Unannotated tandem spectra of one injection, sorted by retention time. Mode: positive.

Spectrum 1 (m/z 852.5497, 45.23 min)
835.0305 33
824.3224 25
816.5322 8
809.7909 22
796.5227 7
793.7734 100
792.7841 16
738.3790 18
672.5332 10
669.6294 21
645.9110 11
634.3809 27
631.2028 17
626.4243 8
618.6155 10
554.3511 13
536.6843 27
510.3789 8
484.2651 9
459.1797 9
264.2891 8
184.1641 21

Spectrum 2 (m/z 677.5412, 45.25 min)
186.0751 13
185.0744 29
184.0709 100

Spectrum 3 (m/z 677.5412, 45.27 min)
668.4501 4
660.3267 6
659.5224 31
619.7725 3
559.0131 3
545.6901 3
505.4424 3
186.0109 22
185.0829 50
183.9969 100

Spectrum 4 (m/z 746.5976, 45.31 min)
729.6537 4
728.5817 27
719.2321 4
703.5010 4
702.3984 4
686.4626 6
681.5392 4
627.5302 3
605.8676 3
587.4321 4
585.2859 4
547.4691 4
463.2473 4
383.2596 10
364.2252 24
183.9844 100
182.8823 4

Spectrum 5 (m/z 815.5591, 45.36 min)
798.9618 28
798.0469 73
797.1599 70
783.3770 56
779.6842 33
771.0535 55
757.1863 35
718.5076 18
700.7185 45
661.5669 16
635.6967 74
631.4673 34
630.6666 100
597.3099 86
591.2991 26
549.2418 36
546.4589 19
544.1858 45
433.2333 21
429.7752 30
331.0473 33
277.2833 91

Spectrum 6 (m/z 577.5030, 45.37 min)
577.5031 79
264.2367 12
240.2370 9
239.2340 10
163.1464 10
149.1304 13
137.1307 17
135.1150 25
133.0996 11
124.1186 15
123.1153 43
122.1028 11
121.0996 33
119.0841 9
111.1155 11
110.1032 21
109.0999 72
107.0843 16
97.1000 25
96.0877 31
95.0844 100
93.0688 18

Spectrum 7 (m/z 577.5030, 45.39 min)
577.5076 100
569.0250 8
560.5832 11
559.4731 16
520.6540 8
519.4041 5
503.4958 9
502.4807 8
321.2186 14
320.2355 31
319.3307 15
266.2475 8
265.2539 17
264.1988 23
263.1549 19
240.2741 10
239.2447 15
237.2630 7
219.1998 7
163.1346 7
149.1630 5
135.0919 5

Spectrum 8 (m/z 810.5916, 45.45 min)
810.5941 24
794.4244 5
793.5082 18
792.6284 100
766.2633 3
752.6697 9
751.6475 17
750.9357 4
669.5323 25
627.5529 4
544.5779 4
184.0423 40

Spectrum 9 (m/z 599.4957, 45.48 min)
599.4948 32
367.2802 9
313.2696 100
239.2336 10
203.1765 20
161.1302 6
147.1151 9
145.0995 6
137.1305 6
133.0994 22
131.0839 8
123.1152 11
121.0998 9
119.0841 24
117.0685 9
109.0998 24
107.0841 9
105.0687 20
97.1001 6
95.0844 36
93.0688 13
91.0532 25

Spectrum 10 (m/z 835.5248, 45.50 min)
823.1362 14
818.6218 23
817.5090 100
807.1185 11
777.1345 12
773.5001 11
748.4943 46
690.8707 18
651.6133 17
650.7244 32
621.2251 10
611.3514 29
575.5352 37
527.1099 21
497.2878 36
479.1837 32
475.0872 14
466.1844 8
453.2130 9
353.1353 14
185.1454 21
184.0639 9

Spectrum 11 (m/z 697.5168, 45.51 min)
638.4436 33
514.4522 100
474.4601 3
146.9798 17

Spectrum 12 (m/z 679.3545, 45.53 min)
187.0782 7
186.0750 33
185.0744 34
184.0706 100
124.9986 4

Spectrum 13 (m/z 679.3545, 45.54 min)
674.0939 11
662.5698 100
661.6021 80
660.6790 9
650.1325 7
621.4540 33
619.4608 9
618.3521 7
603.7493 11
592.1961 9
585.5286 9
537.3603 8
534.4266 12
531.5185 7
513.1269 8
505.3324 11
480.2726 6
423.4144 9
263.2555 12
186.0576 33
185.0076 56
184.0761 85

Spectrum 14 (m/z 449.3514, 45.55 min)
449.3548 100
366.9242 3
347.6896 3
240.2076 3
198.9720 3
153.9818 3
151.0275 4
150.0248 17
149.0213 24
148.8602 3
109.0998 4

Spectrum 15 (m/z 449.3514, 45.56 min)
444.0607 8
440.2033 14
433.1506 15
432.4873 31
431.3732 74
419.2647 9
403.3011 8
389.2480 13
361.2554 10
313.3241 10
309.2698 100
308.2397 74
307.2012 25
291.1461 85
290.1655 79
289.2075 25
167.1089 14
149.0724 20
143.1181 19
142.0749 87
141.1152 92
85.1122 23

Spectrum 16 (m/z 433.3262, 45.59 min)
322.9118 3
320.9146 5
212.9438 3
210.9471 30
208.9503 22
149.0214 5
98.9830 100

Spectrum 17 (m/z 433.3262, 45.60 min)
416.3663 4
415.4631 5
324.0027 6
322.8696 88
322.1227 5
320.8823 100
319.0382 10
307.2371 3
293.2521 4
289.0969 18
275.0667 16
210.8715 14
208.9249 7
148.9594 8
141.1418 6
127.1410 9

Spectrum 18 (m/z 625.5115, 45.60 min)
625.5098 100
339.2848 79
203.1768 18
161.1305 14
159.1142 14
149.1304 15
147.1150 20
145.0990 20
135.1150 27
133.0993 37
131.0838 37
123.1152 27
121.0995 38
119.0840 51
117.0684 25
109.0998 51
107.0842 31
105.0685 40
97.0999 25
95.0844 86
93.0687 42
91.0532 50

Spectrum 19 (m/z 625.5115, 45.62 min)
569.6458 4
565.5656 4
369.2553 5
347.2462 6
343.2624 3
339.2312 100
337.2570 3
313.3029 7
269.1890 10
239.2904 4
213.1415 3
211.0641 4
173.0357 3
165.1751 3

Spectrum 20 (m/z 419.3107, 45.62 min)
393.0538 3
261.0008 3
256.9461 3
211.1039 3
149.1298 3
149.0214 100
135.0783 6
133.0842 4
123.8868 3
112.0476 3

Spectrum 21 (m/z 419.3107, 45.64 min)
402.3350 8
401.2933 22
383.4251 4
377.0361 4
293.1248 32
275.0567 100
265.1887 4
148.9801 11
127.0250 41

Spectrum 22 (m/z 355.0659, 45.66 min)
338.9581 6
337.3723 9
336.7026 6
285.0445 5
268.0095 3
266.9684 100
255.1373 4
175.1485 5

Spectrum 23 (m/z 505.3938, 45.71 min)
497.3697 8
496.7472 13
488.4608 31
487.4990 100
473.9222 11
460.9806 22
447.4097 31
446.2000 14
428.4561 40
427.1258 10
424.5116 8
378.4020 19
363.1445 11
352.1783 11
341.1136 19
339.4007 10
329.2022 18
299.3443 10
293.2578 11
284.1337 11
198.9398 15
174.1634 12

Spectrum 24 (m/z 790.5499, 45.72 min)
773.4225 16
772.6796 85
747.5828 13
746.7046 7
732.4028 13
731.6831 45
720.5079 4
717.4509 7
692.6642 14
659.5811 7
649.6956 50
607.6753 9
605.6894 100
591.4009 37
512.6227 8
505.3197 5
485.5267 5
433.4293 8
406.2500 5
236.1826 5
184.0565 61
177.1533 7

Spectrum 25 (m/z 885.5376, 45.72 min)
731.5425 4
625.5084 39
369.2729 11
343.2591 4
339.2848 9
313.2708 5
313.2485 6
287.2314 4
285.0209 6
284.0157 3
283.0155 13
269.2229 5
185.0745 13
184.0707 100
171.1140 3
124.9975 3

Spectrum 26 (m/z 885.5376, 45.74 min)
868.7737 5
867.8010 11
867.0729 4
826.7615 5
793.6250 5
731.6490 13
625.5366 100
623.6177 7
575.5331 3
369.2725 9
343.3199 4
313.3752 4
287.3359 3
282.9891 4
184.1152 6

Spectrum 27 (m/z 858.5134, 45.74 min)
598.4797 5
576.4990 23
575.4959 4
284.0187 17
283.0152 100
265.0049 3
184.0708 32

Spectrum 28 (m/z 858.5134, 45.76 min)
840.5981 5
799.6141 11
696.5928 4
616.5870 11
598.5107 71
597.5444 13
576.5380 40
575.5245 6
283.9461 18
283.0390 100
184.0847 4

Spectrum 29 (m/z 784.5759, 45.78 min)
767.4946 28
766.7043 100
750.5698 3
728.6517 3
725.6171 53
724.7737 12
710.6329 3
643.6667 20
601.7015 4
599.6289 15
565.3635 3
544.4753 5
460.2601 7
459.2778 8
448.5298 4
446.3195 5
437.4564 3
392.3686 3
183.9826 80

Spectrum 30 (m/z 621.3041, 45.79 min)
509.1781 52
453.1168 27
433.1484 68
415.1745 100
377.0879 11
337.1881 28
335.1728 28
295.1418 30
285.1577 23
281.1264 15
279.1107 37
271.2019 48
243.1708 7
239.0801 20
229.0958 28
225.0643 54
223.0486 20
215.1400 24
213.1606 7
161.0939 10
159.0783 7
147.1149 8

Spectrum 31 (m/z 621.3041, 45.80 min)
621.2979 100
603.5226 2
565.2853 31
561.4547 2
509.2464 11
453.2633 2
433.1346 16
415.2169 39
377.0367 3
351.2819 3
337.2174 8
335.2277 2
295.1305 6
285.1508 3
281.2063 2
279.2161 2
271.2666 4
241.2223 4
239.1033 5
229.1512 4
225.0669 4
215.2047 2

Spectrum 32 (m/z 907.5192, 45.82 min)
647.4919 16
625.5102 11
339.2849 8
283.0152 100
265.0049 4

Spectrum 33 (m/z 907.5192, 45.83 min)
665.5574 3
647.5275 100
625.5095 10
282.9570 18

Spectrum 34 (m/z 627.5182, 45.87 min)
627.5179 100
450.9733 24
341.2914 43
340.2886 83
339.2856 40
203.1768 25
135.1153 28
134.1030 20
133.0997 30
131.0839 24
123.1157 17
122.1030 21
121.0997 36
119.0841 43
109.1000 51
107.0842 27
105.0687 37
97.1002 27
96.0879 27
95.0845 77
93.0689 36
91.0533 41

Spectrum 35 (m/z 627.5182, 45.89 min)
609.4886 7
345.2599 4
341.2386 94
340.3122 100
339.3570 61
289.2699 4
287.2457 5
270.3263 13
269.2515 9
266.2526 4
216.1346 5
203.2003 5
200.0828 4
157.1940 4

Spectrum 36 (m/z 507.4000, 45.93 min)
490.4861 18
489.4389 100
477.4365 12
475.4966 7
471.5208 13
464.2339 13
462.3328 6
459.4630 6
454.2985 5
451.4924 5
450.1037 6
449.2897 8
448.3698 12
447.4281 20
444.4942 9
433.4709 6
415.2487 7
395.1729 16
382.7743 12
261.2350 6
253.0370 5
225.0382 5

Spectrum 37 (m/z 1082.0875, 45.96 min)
1065.1442 9
1064.2961 10
1054.6163 20
1046.0283 100
1039.5212 10
1008.3838 23
963.8334 36
938.4492 10
899.3633 31
867.8030 20
697.8456 24
659.5051 14
489.0153 12

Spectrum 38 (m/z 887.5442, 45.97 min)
842.2321 3
837.8571 3
743.3499 3
691.6299 3
627.5151 19
626.5095 7
340.2858 5
339.2824 3
283.0164 4
185.0744 9
184.0709 100

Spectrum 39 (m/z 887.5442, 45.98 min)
877.8395 4
871.4521 4
870.5458 9
869.6125 32
851.6503 4
843.3032 5
829.8876 7
827.7225 7
814.7367 3
715.6628 4
702.9167 7
665.5906 3
629.6237 4
627.5275 100
626.5746 37
625.6556 14
583.1353 3
537.7118 4
474.9411 4
343.2234 5
340.3610 5
184.0562 3

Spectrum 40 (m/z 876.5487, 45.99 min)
817.5010 7
791.4651 15
788.0989 6
735.2629 6
707.7678 6
693.5334 13
651.8705 7
592.1246 6
539.7875 7
442.4968 5
426.8839 6
338.7265 5
328.9186 6
218.8869 5
212.9033 7
205.0987 5
189.9651 5
189.9557 5
184.0708 100
144.0080 5
134.0896 6
92.9973 5

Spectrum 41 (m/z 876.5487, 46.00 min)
858.6466 16
817.7444 100
794.4894 16
791.5110 19
790.4844 17
789.8177 48
778.6467 18
776.5488 21
761.4923 19
691.7983 15
665.3908 17
662.6413 25
619.2125 21
611.4631 16
580.1531 15
552.6322 18
534.3568 40
521.0579 24
481.7855 16
460.2899 24
349.3737 20
184.0182 34

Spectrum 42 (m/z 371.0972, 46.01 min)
355.0653 35
353.0390 3
329.0025 5
310.9920 8
285.0060 46
268.9465 7
266.9958 9
195.0334 100
116.9666 19

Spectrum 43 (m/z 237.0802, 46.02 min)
195.0334 67
134.9769 11
116.9666 100

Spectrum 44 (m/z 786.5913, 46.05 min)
769.7178 6
768.6501 43
743.3181 4
730.4575 3
727.6041 9
645.5907 4
520.5026 7
183.9593 100

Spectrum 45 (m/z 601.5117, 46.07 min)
601.5104 100
265.2489 21
263.2333 17
247.2386 9
245.2224 6
175.1456 7
163.1458 12
161.1305 7
151.1461 7
149.1304 15
147.1148 8
137.1306 12
135.1149 26
133.0993 11
123.1153 27
121.0996 32
111.1156 9
109.0998 49
107.0842 15
97.1000 21
95.0844 72
93.0686 16

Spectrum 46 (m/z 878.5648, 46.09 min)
861.7869 14
860.2609 35
844.7615 24
836.5215 7
835.6406 8
834.4930 22
823.6567 20
819.6085 100
806.4084 26
780.7703 21
770.9468 29
732.5991 13
720.9993 14
696.6074 16
673.7167 28
660.4216 41
623.6715 13
606.3433 18
602.6643 21
599.3251 9
428.2305 7
184.0166 48

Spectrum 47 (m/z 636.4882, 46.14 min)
618.6891 20
592.1643 5
581.3482 100
580.1804 5
576.2363 9
482.7085 4
463.4830 6
448.2370 4
408.2299 5
395.3652 8
352.9947 5
352.2423 3
183.9863 40

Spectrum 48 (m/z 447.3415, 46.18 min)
307.1354 65
289.0904 100
149.0297 4
141.1038 70
85.0838 14

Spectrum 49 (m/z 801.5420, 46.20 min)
792.3042 7
784.6252 48
783.6804 100
745.4583 9
742.4940 38
741.6412 19
728.4442 11
704.5210 6
683.9233 6
654.5918 9
621.7076 6
618.5763 5
616.4933 7
541.3267 11
537.6063 6
463.2678 10
457.3781 15
439.3772 12
220.0075 6
219.1082 84
185.1067 14
184.0033 93

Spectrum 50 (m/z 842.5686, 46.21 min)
833.2678 8
825.5682 7
824.9224 28
823.3885 6
806.6488 11
785.3900 13
783.6613 16
766.5934 6
744.8361 10
681.6677 10
680.5317 67
662.6076 40
652.0103 6
648.4060 8
622.3483 7
606.5176 5
524.4210 6
518.5374 71
500.4951 100
485.3154 11
262.2980 61
256.2531 7

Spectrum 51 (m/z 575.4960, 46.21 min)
575.4964 7
265.2495 4
237.2187 5
219.2078 5
163.1460 7
151.1451 4
149.1305 22
137.1308 11
135.1151 49
133.0995 4
123.1153 22
121.0996 59
111.1156 14
111.0792 5
109.0999 52
107.0842 25
99.0794 5
97.1001 36
97.0637 5
95.0844 100
93.0688 24
91.0529 6

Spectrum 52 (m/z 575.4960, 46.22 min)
557.3765 13
501.4923 32
339.3392 33
335.2954 5
321.3328 42
319.2878 14
313.2055 38
293.2248 16
265.2173 100
263.2470 12
247.1902 20
245.2242 7
239.2585 10
237.1694 68
219.1819 18
191.1603 5
165.1144 6
149.1208 7
137.0485 7
135.0394 17
123.1487 10
121.0650 6

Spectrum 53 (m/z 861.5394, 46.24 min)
845.5156 70
844.7115 91
843.4651 17
809.3958 71
802.6516 50
788.2955 68
760.6997 87
707.4684 43
701.9407 100
676.5028 55
643.6460 29
631.3973 91
601.8051 81
579.4600 34
561.4282 38
354.1059 9
304.1770 34
284.6977 24

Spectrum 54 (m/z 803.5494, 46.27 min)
786.5001 100
785.5369 42
784.6257 5
767.4451 4
730.5629 12
729.8636 5
705.4673 4
662.6716 3
618.4484 4
562.2611 3
221.1129 15
220.0687 60
219.0703 78
203.0101 4
184.0842 36

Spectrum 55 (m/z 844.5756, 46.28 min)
827.4652 15
826.5679 85
813.8865 15
812.7450 8
788.5986 48
787.3557 6
785.4382 18
732.4768 15
717.9573 7
682.5521 11
672.6781 33
671.6462 8
664.3321 7
663.3669 12
659.6006 100
624.4656 11
556.3047 7
520.5986 10
506.4058 13
487.3568 10
262.2306 6
183.9968 27

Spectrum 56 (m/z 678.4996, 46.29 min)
661.5348 17
619.4325 19
617.6020 4
539.3777 4
537.7522 5
491.6825 5
469.3376 7
464.1067 3
450.4310 11
333.3655 4
309.1876 6
279.1965 6
186.9808 7
185.1536 6
183.9804 100

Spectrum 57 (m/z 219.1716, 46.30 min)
203.0675 100
191.2128 3
183.0891 8
135.0647 10

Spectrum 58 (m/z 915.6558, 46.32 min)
907.6392 4
897.7463 22
879.8016 5
872.5521 11
859.6493 10
856.7911 5
855.5460 5
767.3822 5
691.6151 3
689.9934 5
678.9482 4
675.0195 4
667.0960 4
655.5944 13
545.2489 4
470.2512 3
469.4097 100

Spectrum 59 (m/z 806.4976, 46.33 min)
806.4973 100
588.3333 17
370.1695 25
241.1533 5
219.1715 5
184.0710 4
152.0048 6

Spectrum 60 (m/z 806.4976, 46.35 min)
589.0045 4
588.3650 100
370.1646 54
241.1162 8

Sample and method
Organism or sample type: Homo sapiens
Acquired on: LTQ Orbitrap Velos
Study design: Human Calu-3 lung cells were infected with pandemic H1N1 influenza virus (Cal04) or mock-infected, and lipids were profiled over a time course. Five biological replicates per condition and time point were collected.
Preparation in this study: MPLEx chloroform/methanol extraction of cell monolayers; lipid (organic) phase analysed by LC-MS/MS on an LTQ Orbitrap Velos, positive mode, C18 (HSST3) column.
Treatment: pandemic H1N1 influenza virus (Cal04)
Strain: Calu-3
Method: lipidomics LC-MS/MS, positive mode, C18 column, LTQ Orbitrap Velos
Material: cultured lung cells, lipid extract
Time: 7 h
Extract: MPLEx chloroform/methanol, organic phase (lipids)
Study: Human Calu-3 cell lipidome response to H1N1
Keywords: omics, lipidomics, H7N9
MassIVE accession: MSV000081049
